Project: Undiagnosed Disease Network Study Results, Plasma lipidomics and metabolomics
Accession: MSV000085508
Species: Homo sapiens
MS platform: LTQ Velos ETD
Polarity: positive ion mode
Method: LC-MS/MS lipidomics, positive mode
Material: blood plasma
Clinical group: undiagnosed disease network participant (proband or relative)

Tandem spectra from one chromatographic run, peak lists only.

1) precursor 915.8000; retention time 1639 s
m/z	Relative intensity
587.526	39
611.383	35
633.498	61
635.579	43
645.416	43
673.341	30
855.730	62
896.619	45
897.783	100
898.759	59

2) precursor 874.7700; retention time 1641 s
m/z	Relative intensity
574.517	8
575.532	17
576.519	33
577.498	37
579.535	8
600.530	30
601.523	34
839.747	11
857.037	15
857.754	100

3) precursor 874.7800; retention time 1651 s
m/z	Relative intensity
552.451	12
553.445	11
575.453	21
576.477	29
577.482	35
578.470	13
579.470	13
600.449	26
601.466	32
857.691	100

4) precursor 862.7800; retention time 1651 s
m/z	Relative intensity
562.513	39
563.528	56
564.529	65
565.522	67
577.530	34
588.537	38
589.519	43
602.549	41
603.554	58
845.706	100

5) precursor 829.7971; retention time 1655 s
m/z	Relative intensity
523.494	39
569.923	10
570.577	100
812.798	5

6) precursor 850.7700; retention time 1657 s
m/z	Relative intensity
549.501	34
550.499	100
551.472	93
576.528	47
577.511	64
578.501	35
579.506	41
604.532	25
605.528	32
833.752	29

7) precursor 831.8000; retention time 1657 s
m/z	Relative intensity
523.431	12
524.446	31
525.431	32
549.514	5
570.542	25
571.501	84
572.471	100
575.422	8
603.481	4
814.717	7

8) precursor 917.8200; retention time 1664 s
m/z	Relative intensity
575.655	52
606.389	57
615.737	74
634.471	46
635.576	100
645.496	46
649.827	54
813.856	45
899.732	91
900.560	73

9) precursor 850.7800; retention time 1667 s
m/z	Relative intensity
550.455	16
551.445	37
552.454	69
553.439	65
575.449	21
576.469	82
577.437	100
578.423	11
579.443	12
833.684	13

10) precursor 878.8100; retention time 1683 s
m/z	Relative intensity
577.691	46
578.592	100
579.451	42
603.654	22
604.580	62
605.478	28
860.739	11
861.730	10

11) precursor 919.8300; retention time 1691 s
m/z	Relative intensity
568.638	22
635.240	20
646.891	15
661.389	21
663.554	48
745.717	19
777.936	15
901.876	100
903.802	20
911.158	47

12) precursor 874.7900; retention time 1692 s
m/z	Relative intensity
575.436	74
577.410	72
601.422	100
603.444	5
839.640	7
857.630	44

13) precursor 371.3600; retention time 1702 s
m/z	Relative intensity
161.088	40
216.203	46
230.216	39
243.227	50
244.235	100
258.257	59
259.254	43
260.269	77
274.282	60
288.275	54

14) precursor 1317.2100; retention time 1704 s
m/z	Relative intensity
525.517	17
925.569	27
1013.877	11
1075.715	9
1228.096	52
1297.770	9
1299.109	71
1299.871	100

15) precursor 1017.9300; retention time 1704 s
m/z	Relative intensity
369.238	100
493.355	8
565.412	6
647.527	22
649.517	54

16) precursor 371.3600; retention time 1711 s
m/z	Relative intensity
135.000	39
162.039	45
234.139	45
244.098	100
245.142	49
258.149	56
259.154	52
260.162	62
274.163	49
288.199	55

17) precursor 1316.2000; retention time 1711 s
m/z	Relative intensity
1183.837	13
1226.048	18
1227.643	20
1237.333	11
1263.041	12
1271.174	15
1296.745	12
1298.130	100
1298.976	54
1300.048	18

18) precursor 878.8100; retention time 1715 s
m/z	Relative intensity
551.519	10
577.589	88
578.735	11
579.510	74
604.850	8
605.525	100
861.716	9

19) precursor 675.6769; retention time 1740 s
m/z	Relative intensity
305.138	59
306.206	80
307.265	29
369.254	100
370.287	5
657.676	8
658.799	5

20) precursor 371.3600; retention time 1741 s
m/z	Relative intensity
161.040	37
162.021	40
216.102	46
243.144	55
244.131	100
258.138	68
259.190	42
260.160	72
274.183	59
288.185	60

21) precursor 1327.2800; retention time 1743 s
m/z	Relative intensity
673.812	54
676.670	44
1069.100	86
1113.688	31
1153.105	42
1211.030	38
1268.043	100
1269.810	75
1281.389	45
1291.181	32

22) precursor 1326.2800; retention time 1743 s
m/z	Relative intensity
674.663	100
675.697	9
951.613	7
1108.724	9
1268.703	15
1295.868	8
1297.942	27
1306.884	18
1307.965	9
1314.047	18

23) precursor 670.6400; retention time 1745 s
m/z	Relative intensity
303.298	100
314.393	7
369.295	21
370.321	65
371.355	33
555.427	8
612.364	7
652.605	15
653.560	8
661.899	7

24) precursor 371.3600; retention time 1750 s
m/z	Relative intensity
162.104	46
216.230	45
230.184	41
244.182	100
245.247	45
258.207	60
259.211	57
260.252	67
274.237	55
288.262	57

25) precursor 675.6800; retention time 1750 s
m/z	Relative intensity
305.172	90
306.180	100
307.261	51
369.325	4
370.361	6
657.503	7

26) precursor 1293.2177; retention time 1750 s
m/z	Relative intensity
1039.693	26
1041.751	100
1042.661	48
1060.387	25
1082.069	25
1083.030	30
1110.744	24
1234.416	26
1236.811	21
1276.146	22

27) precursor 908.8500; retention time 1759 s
m/z	Relative intensity
578.525	18
579.520	20
605.607	29
606.598	91
607.570	100
608.576	58
609.566	50
634.614	21
635.615	25
891.808	11

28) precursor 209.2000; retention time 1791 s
m/z	Relative intensity
139.043	13
148.953	100
166.911	63
182.137	11
191.022	69

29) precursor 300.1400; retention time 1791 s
m/z	Relative intensity
171.006	8
240.072	17
245.063	11
258.199	11
263.942	50
265.019	13
268.174	7
271.178	15
282.151	100
283.274	17

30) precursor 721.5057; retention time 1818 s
m/z	Relative intensity
123.042	30
146.981	40
181.081	37
184.073	79
210.999	31
286.082	31
357.145	38
371.162	100
372.165	43
563.596	38

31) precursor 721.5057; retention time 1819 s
m/z	Relative intensity
585.275	36
586.139	29
595.344	61
597.369	33
636.178	56
660.404	25
661.354	83
702.598	54
703.453	100
704.462	39

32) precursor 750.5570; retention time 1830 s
m/z	Relative intensity
615.046	36
626.596	54
663.400	30
665.270	74
687.310	26
690.514	45
691.418	22
692.406	19
732.520	100
733.535	23

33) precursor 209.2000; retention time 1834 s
m/z	Relative intensity
139.018	10
148.922	100
166.907	43
182.191	13
189.874	4
190.943	85

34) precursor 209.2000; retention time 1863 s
m/z	Relative intensity
139.013	15
148.966	100
166.952	58
182.184	9
191.033	80

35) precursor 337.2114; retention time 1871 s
m/z	Relative intensity
109.092	11
137.068	14
223.141	14
245.236	13
277.197	19
279.120	16
295.264	11
301.327	15
319.239	100
320.182	13

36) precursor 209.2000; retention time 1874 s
m/z	Relative intensity
100.068	5
139.032	10
148.996	100
167.019	64
182.150	14
190.076	6
191.038	84

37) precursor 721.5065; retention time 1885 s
m/z	Relative intensity
109.104	30
181.082	41
184.074	56
357.146	89
368.399	31
371.163	100
372.165	36
469.195	55
526.189	26
595.339	58

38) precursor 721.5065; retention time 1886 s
m/z	Relative intensity
585.236	22
595.247	28
597.541	16
636.184	26
637.037	19
661.609	43
702.837	23
703.513	46
704.509	27
721.511	100

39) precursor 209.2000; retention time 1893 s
m/z	Relative intensity
100.082	4
139.020	14
148.935	100
166.954	54
182.141	9
190.905	90

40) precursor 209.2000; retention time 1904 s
m/z	Relative intensity
139.021	12
148.959	100
166.965	59
182.193	12
191.003	93

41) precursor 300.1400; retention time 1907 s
m/z	Relative intensity
170.146	17
186.195	28
225.936	13
240.086	25
241.157	14
245.079	11
272.198	13
283.247	100
284.190	11
300.138	13

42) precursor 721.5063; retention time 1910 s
m/z	Relative intensity
123.041	49
146.982	34
184.073	70
255.119	39
282.237	35
357.148	63
371.163	100
372.169	34
469.197	66
595.336	85

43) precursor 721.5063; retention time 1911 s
m/z	Relative intensity
595.331	79
597.552	35
636.143	73
637.052	21
661.139	53
661.801	29
663.109	54
702.569	45
703.484	100
704.404	38

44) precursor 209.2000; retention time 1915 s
m/z	Relative intensity
139.078	13
148.951	100
166.926	53
182.145	10
189.907	6
191.013	76

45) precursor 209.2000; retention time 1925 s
m/z	Relative intensity
139.053	14
148.967	100
167.011	40
182.155	15
190.974	88

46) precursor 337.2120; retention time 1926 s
m/z	Relative intensity
109.109	12
179.196	18
223.248	14
249.285	15
261.109	15
277.282	37
279.146	12
301.337	25
305.243	12
319.248	100

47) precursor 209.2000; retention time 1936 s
m/z	Relative intensity
139.126	11
148.968	100
166.922	53
190.981	100

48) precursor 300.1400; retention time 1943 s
m/z	Relative intensity
114.112	12
139.939	40
171.141	32
212.122	19
235.169	6
236.923	17
245.097	100
276.021	11
277.197	40
282.257	83

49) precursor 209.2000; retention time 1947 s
m/z	Relative intensity
139.072	11
148.958	100
166.185	4
167.021	53
182.153	12
190.931	93

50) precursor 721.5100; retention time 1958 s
m/z	Relative intensity
181.084	63
184.074	59
357.149	63
358.149	37
371.164	100
385.174	49
469.193	48
567.987	38
574.676	35
595.335	63

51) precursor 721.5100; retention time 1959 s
m/z	Relative intensity
585.082	39
585.911	24
595.350	95
597.572	52
636.382	62
637.181	24
661.365	89
663.489	61
703.656	100
704.557	26

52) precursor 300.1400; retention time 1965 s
m/z	Relative intensity
238.898	10
240.005	10
241.122	29
244.923	44
254.044	13
257.126	6
259.247	7
272.313	9
282.168	85
283.234	100

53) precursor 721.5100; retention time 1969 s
m/z	Relative intensity
123.042	27
184.074	42
218.190	29
357.146	51
371.164	100
372.168	46
397.277	31
595.338	65
645.448	27
676.675	30

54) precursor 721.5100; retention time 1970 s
m/z	Relative intensity
585.229	39
595.244	53
636.135	100
637.146	26
660.740	31
661.511	89
663.269	28
702.546	55
703.506	83
704.459	42

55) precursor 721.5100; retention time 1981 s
m/z	Relative intensity
595.340	68
636.188	100
637.112	27
660.812	33
661.521	78
663.311	32
677.551	29
702.903	38
703.594	53
704.424	28

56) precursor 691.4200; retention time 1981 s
m/z	Relative intensity
103.127	5
161.030	6
163.214	5
301.141	28
343.131	37
357.147	100
371.163	38
385.180	8
413.267	45
673.501	70

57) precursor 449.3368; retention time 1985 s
m/z	Relative intensity
449.176	24
449.229	6
449.284	12
449.361	100

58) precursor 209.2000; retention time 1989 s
m/z	Relative intensity
139.026	10
148.939	100
166.887	51
182.176	11
190.927	92

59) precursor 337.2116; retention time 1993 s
m/z	Relative intensity
95.086	55
109.101	96
123.116	50
137.132	50
235.063	52
249.146	100
261.044	69
263.236	48
279.053	72
281.155	62

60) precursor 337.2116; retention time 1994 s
m/z	Relative intensity
109.097	13
191.161	15
235.167	14
249.163	17
277.258	22
279.062	29
281.215	23
301.150	16
319.210	100
320.214	26
